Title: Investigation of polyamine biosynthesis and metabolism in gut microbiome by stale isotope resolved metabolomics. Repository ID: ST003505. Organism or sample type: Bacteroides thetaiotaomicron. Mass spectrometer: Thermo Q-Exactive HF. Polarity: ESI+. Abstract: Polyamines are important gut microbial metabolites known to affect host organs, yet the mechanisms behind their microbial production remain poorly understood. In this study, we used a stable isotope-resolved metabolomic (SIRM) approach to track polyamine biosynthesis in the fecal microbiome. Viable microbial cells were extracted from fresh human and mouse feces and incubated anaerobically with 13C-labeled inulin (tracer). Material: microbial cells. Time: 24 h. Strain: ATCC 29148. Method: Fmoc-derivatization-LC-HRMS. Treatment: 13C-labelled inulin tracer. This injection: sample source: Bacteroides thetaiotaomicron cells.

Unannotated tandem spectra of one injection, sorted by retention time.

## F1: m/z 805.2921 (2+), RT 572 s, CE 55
strong (>30%): 179.0857 178.0778
medium (5-30%): 216.0334 121.0650 215.0492 234.0439 262.0389 180.0890 287.0339 261.0548

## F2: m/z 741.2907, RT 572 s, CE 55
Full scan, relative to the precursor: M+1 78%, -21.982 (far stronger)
strong (>30%): 179.0860 178.0779
medium (5-30%): 180.0894 198.0420 194.0490 216.0522 196.0262 212.0599 192.0333
weak (<5%): 195.0527

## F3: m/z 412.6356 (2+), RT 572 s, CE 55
strong (>30%): 179.0858 178.0779
medium (5-30%): 261.0549 180.0890 192.0334 215.0493 217.0649 121.0651 174.0228 216.0334

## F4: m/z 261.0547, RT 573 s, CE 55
strong (>30%): 192.0333 179.0858 210.0440 178.0779
medium (5-30%): 83.0610 165.0701 183.0331 201.0437 233.0600 181.0174

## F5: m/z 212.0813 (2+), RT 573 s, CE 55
strong (>30%): 179.0859 178.0780 107.0496
medium (5-30%): 91.0548 180.0892 185.0654 167.0555 196.0821 70.0660
weak (<5%): 86.0970

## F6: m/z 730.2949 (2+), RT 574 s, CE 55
strong (>30%): 179.0858 178.0780
medium (5-30%): 180.0890 196.0821
weak (<5%): 299.1133 179.0559

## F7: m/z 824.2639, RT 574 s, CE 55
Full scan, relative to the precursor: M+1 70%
strong (>30%): 216.0334 215.0492 234.0439 218.0490 262.0388
medium (5-30%): 233.0598 179.0859 259.0393 257.0599 280.0494

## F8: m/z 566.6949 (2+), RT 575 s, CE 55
strong (>30%): 179.0858 178.0778
medium (5-30%): 180.0890 210.0213 165.0701 236.0006 358.0890
weak (<5%): 239.0153 194.9740

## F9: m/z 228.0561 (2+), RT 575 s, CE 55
strong (>30%): 179.0858 178.0778
medium (5-30%): 107.0495 180.0890 165.0699 164.9999 121.0650 180.9946 196.9896 150.9842

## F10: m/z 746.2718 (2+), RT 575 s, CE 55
strong (>30%): 179.0857 178.0778
medium (5-30%): 210.0213 180.0890 358.0890 236.0006 165.0700
weak (<5%): 239.0157 341.0628 121.0651

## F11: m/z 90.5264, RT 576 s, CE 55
strong (>30%): 65.0393 62.0245
medium (5-30%): 72.0452 87.0046 65.8883 56.9657 65.8938

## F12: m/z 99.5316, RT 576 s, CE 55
strong (>30%): 58.0296 69.0343
medium (5-30%): 82.0658 67.0082
weak (<5%): 56.9927

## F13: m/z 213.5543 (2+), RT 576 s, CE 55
strong (>30%): 179.0861 178.0779 222.0439
medium (5-30%): 180.0891 204.0333 56.9656 107.0496 240.0543 245.0601 203.3403

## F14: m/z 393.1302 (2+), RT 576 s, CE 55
strong (>30%): 179.0859 178.0779
medium (5-30%): 222.0440 180.0891 56.9656 178.0542 240.0544
weak (<5%): 121.0650 176.0385

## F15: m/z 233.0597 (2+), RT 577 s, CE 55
strong (>30%): 179.0858 178.0780
medium (5-30%): 222.0439 130.0654 107.0496 261.0548 180.0891 243.0444 56.9656 273.0435

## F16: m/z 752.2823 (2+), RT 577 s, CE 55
strong (>30%): 179.0858 178.0779 121.0651
medium (5-30%): 180.0891 273.0436 241.0536 177.0225 222.0440 266.0338 220.0283

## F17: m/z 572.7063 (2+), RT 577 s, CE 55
strong (>30%): 179.0858 178.0779
medium (5-30%): 121.0651 180.0891 222.0439 273.0435 241.0537 177.0226 362.1362 220.0284

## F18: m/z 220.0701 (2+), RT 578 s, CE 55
strong (>30%): 179.0859 192.0333 178.0779
medium (5-30%): 210.0439 180.0891 194.0491 193.0371 212.0598
weak (<5%): 183.0332

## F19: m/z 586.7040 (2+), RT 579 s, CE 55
strong (>30%): 179.0858 178.0779
medium (5-30%): 121.0651 273.0435 241.0535 177.0226 180.0891 220.0284 266.0338 222.0439

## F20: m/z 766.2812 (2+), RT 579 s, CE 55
strong (>30%): 179.0858 178.0779 121.0651
medium (5-30%): 177.0225 273.0435 241.0535 180.0891 220.0283 266.0337 195.0332

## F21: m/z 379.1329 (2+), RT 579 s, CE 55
strong (>30%): 179.0859 178.0779 194.0491
medium (5-30%): 192.0334 212.0596 180.0891 210.0439
weak (<5%): 238.0388 203.2118

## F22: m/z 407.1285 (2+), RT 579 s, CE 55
strong (>30%): 179.0859 178.0779
medium (5-30%): 180.0891 177.0224 273.0437 241.0536 56.9656 222.0439 220.0284 195.0330

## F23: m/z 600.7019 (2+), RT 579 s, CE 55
strong (>30%): 179.0857 178.0778 120.0811
medium (5-30%): 241.0535 273.0435 177.0224 180.0890 220.0282 266.0337 222.0440

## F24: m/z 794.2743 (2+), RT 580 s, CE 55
strong (>30%): 179.0857 178.0779 120.0811
medium (5-30%): 177.0225 241.0535 273.0435 220.0283 266.0338 180.0891 253.0537

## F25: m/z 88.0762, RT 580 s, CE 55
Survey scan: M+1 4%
strong (>30%): 88.0763
weak (<5%): 70.0659 66.0552

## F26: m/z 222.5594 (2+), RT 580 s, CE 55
strong (>30%): 165.0701 91.0548 135.0443 119.0496 56.9656 143.9938 58.0660 179.0862 178.0780 121.0651

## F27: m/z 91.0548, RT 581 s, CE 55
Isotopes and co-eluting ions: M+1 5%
strong (>30%): 91.0548
medium (5-30%): 65.0394 62.0245
weak (<5%): 72.0452 56.9655 64.9063 71.0977

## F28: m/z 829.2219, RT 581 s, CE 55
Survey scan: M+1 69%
strong (>30%): 165.0701 179.0858 239.0155
medium (5-30%): 268.9898 269.0258 178.0779 166.0788 271.0054 255.0103 287.0004

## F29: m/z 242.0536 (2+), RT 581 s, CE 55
strong (>30%): 179.0860 178.0780
medium (5-30%): 165.0000 91.0549 180.0893 120.0813 220.0059 149.0052 176.0160 192.9950

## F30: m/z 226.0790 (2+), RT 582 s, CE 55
strong (>30%): 222.0439 56.9656 179.0859 178.0779 206.0665 204.0334 304.8738
medium (5-30%): 93.0704 209.1286 240.0546
